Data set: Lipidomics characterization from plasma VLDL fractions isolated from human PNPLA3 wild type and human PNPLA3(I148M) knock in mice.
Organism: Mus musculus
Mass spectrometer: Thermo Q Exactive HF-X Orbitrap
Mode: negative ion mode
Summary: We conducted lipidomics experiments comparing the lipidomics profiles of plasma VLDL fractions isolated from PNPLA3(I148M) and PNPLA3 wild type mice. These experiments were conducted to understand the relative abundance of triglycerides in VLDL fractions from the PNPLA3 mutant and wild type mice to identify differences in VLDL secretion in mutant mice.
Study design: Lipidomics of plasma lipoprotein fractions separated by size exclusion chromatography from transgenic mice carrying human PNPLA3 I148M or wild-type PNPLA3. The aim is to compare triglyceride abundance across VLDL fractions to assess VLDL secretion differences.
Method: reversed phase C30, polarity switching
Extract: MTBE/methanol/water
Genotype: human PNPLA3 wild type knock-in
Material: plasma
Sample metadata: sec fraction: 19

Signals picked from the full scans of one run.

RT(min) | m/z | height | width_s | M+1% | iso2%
21.17 | 440.4199 | 1.2e5 | 21 | - | -
21.17 | 661.6519 | 1.2e5 | 20 | - | -
21.17 | 401.3265 | 8.6e4 | 9 | - | -
21.18 | 224.8861 | 2.2e5 | 38 | - | -
21.18 | 791.7884 | 1.8e5 | 23 | - | -
21.18 | 522.9122 | 1.8e5 | 40 | - | -
21.18 | 494.8532 | 1.3e5 | 42 | - | -
21.20 | 456.8980 | 1.7e5 | 17 | - | -
21.20 | 304.1269 | 1.2e5 | 9 | - | -
21.20 | 764.7600 | 1.1e5 | 9 | - | -
21.21 | 530.9354 | 1.3e5 | 8 | - | -
21.21 | 470.9134 | 9.9e4 | 10 | - | -
21.23 | 248.9493 | 2.7e5 | 23 | - | -
21.23 | 656.8867 | 2.3e5 | 26 | - | -
21.23 | 586.8384 | 1.8e5 | 80 | - | -
21.23 | 287.0698 | 1.7e5 | 36 | - | -
21.23 | 715.6142 | 1.6e5 | 63 | 59 | -
21.23 | 727.6505 | 1.3e5 | 10 | - | -
21.23 | 1466.9742 | 1.1e5 | 10 | - | -
21.23 | 414.9852 | 1.0e5 | 7 | - | -
21.23 | 572.8218 | 1.0e5 | 10 | - | -
21.24 | 315.0819 | 1.6e5 | 20 | - | -
21.24 | 280.9310 | 1.4e5 | 43 | - | -
21.24 | 253.0891 | 1.4e5 | 10 | - | -
21.24 | 269.1402 | 1.2e5 | 5 | - | -
21.24 | 281.9434 | 1.2e5 | 23 | - | -
21.24 | 619.6049 | 1.1e5 | 29 | - | -
21.24 | 262.9897 | 1.1e5 | 5 | - | -
21.24 | 282.9431 | 1.0e5 | 9 | - | -
21.24 | 317.9518 | 1.0e5 | 4 | - | -
21.24 | 314.9531 | 1.0e5 | 9 | - | -
21.24 | 469.9141 | 9.1e4 | 14 | - | -
21.24 | 471.9435 | 8.8e4 | 11 | - | -
21.25 | 378.9190 | 3.0e5 | 12 | - | -
21.25 | 1666.9611 | 2.6e5 | 21 | - | -
21.25 | 212.9878 | 2.0e5 | 15 | - | -
21.25 | 286.0272 | 1.7e5 | 17 | - | -
21.25 | 609.5629 | 1.6e5 | 4 | - | -
21.25 | 595.5943 | 1.5e5 | 54 | - | -
21.25 | 204.9402 | 1.2e5 | 15 | - | -
21.25 | 639.6234 | 1.1e5 | 16 | - | -
21.25 | 356.9794 | 9.9e4 | 10 | - | -
21.27 | 272.0507 | 3.1e5 | 16 | - | -
21.27 | 346.9978 | 2.0e5 | 14 | - | -
21.27 | 343.9262 | 1.9e5 | 11 | - | -
21.27 | 467.9484 | 1.8e5 | 11 | - | -
21.27 | 510.8826 | 1.8e5 | 6 | - | -
21.27 | 264.9344 | 1.7e5 | 16 | - | -
21.27 | 402.9853 | 1.5e5 | 10 | - | -
21.27 | 1029.8744 | 1.5e5 | 18 | - | -
21.27 | 384.0840 | 1.4e5 | 17 | - | -
21.27 | 321.9444 | 1.4e5 | 6 | - | -
21.27 | 344.0911 | 1.2e5 | 92 | - | -
21.27 | 286.1163 | 1.2e5 | 16 | - | -
21.27 | 357.0776 | 1.2e5 | 14 | - | -
21.27 | 375.1644 | 1.2e5 | 40 | - | -
21.27 | 508.8697 | 1.2e5 | 16 | - | -
21.27 | 334.9978 | 1.2e5 | 8 | - | -
21.27 | 376.9042 | 1.1e5 | 10 | - | -
21.27 | 443.3733 | 1.0e5 | 21 | - | -
21.27 | 301.5274 | 9.6e4 | 26 | - | -
21.28 | 204.9702 | 3.0e5 | 8 | - | -
21.28 | 736.5864 | 2.7e5 | 16 | - | -
21.28 | 374.9074 | 2.6e5 | 12 | - | -
21.28 | 238.9318 | 2.2e5 | 11 | - | -
21.28 | 362.9414 | 2.1e5 | 9 | - | -
21.28 | 333.9386 | 1.8e5 | 10 | - | -
21.28 | 508.8942 | 1.7e5 | 109 | - | -
21.28 | 421.9427 | 1.6e5 | 16 | - | -
21.28 | 578.8693 | 1.5e5 | 10 | - | -
21.28 | 399.1505 | 1.4e5 | 6 | - | -
21.28 | 514.8941 | 1.4e5 | 8 | - | -
21.28 | 661.6527 | 1.3e5 | 7 | - | -
21.28 | 244.1067 | 1.3e5 | 70 | - | -
21.28 | 404.9304 | 1.3e5 | 8 | - | -
21.28 | 468.8978 | 1.3e5 | 10 | - | -
21.28 | 486.9525 | 1.2e5 | 46 | - | -
21.28 | 562.9439 | 1.1e5 | 5 | - | -
21.28 | 599.5515 | 1.1e5 | 10 | - | -
21.28 | 781.7554 | 1.1e5 | 8 | - | -
21.28 | 371.9020 | 1.0e5 | 10 | - | -
21.30 | 285.9674 | 2.8e5 | 8 | - | -
21.30 | 367.1352 | 2.2e5 | 16 | - | -
21.30 | 446.9065 | 2.1e5 | 7 | - | -
21.30 | 442.8948 | 2.0e5 | 20 | - | -
21.30 | 292.0906 | 1.8e5 | 23 | - | -
21.30 | 472.9124 | 1.6e5 | 50 | - | -
21.30 | 454.4358 | 1.4e5 | 63 | - | -
21.30 | 489.9306 | 1.4e5 | 16 | - | -
21.30 | 401.9262 | 1.4e5 | 8 | - | -
21.30 | 400.9100 | 1.3e5 | 8 | - | -
21.30 | 402.8856 | 1.3e5 | 8 | - | -
21.30 | 439.8894 | 1.3e5 | 9 | - | -
21.30 | 505.9042 | 1.3e5 | 16 | - | -
21.30 | 365.1351 | 1.3e5 | 23 | - | -
21.30 | 227.0283 | 1.1e5 | 23 | - | -
21.30 | 430.9276 | 1.1e5 | 5 | - | -
21.30 | 266.9106 | 1.1e5 | 11 | - | -
21.30 | 315.1428 | 1.0e5 | 36 | - | -
21.30 | 246.1212 | 8.7e4 | 17 | - | -
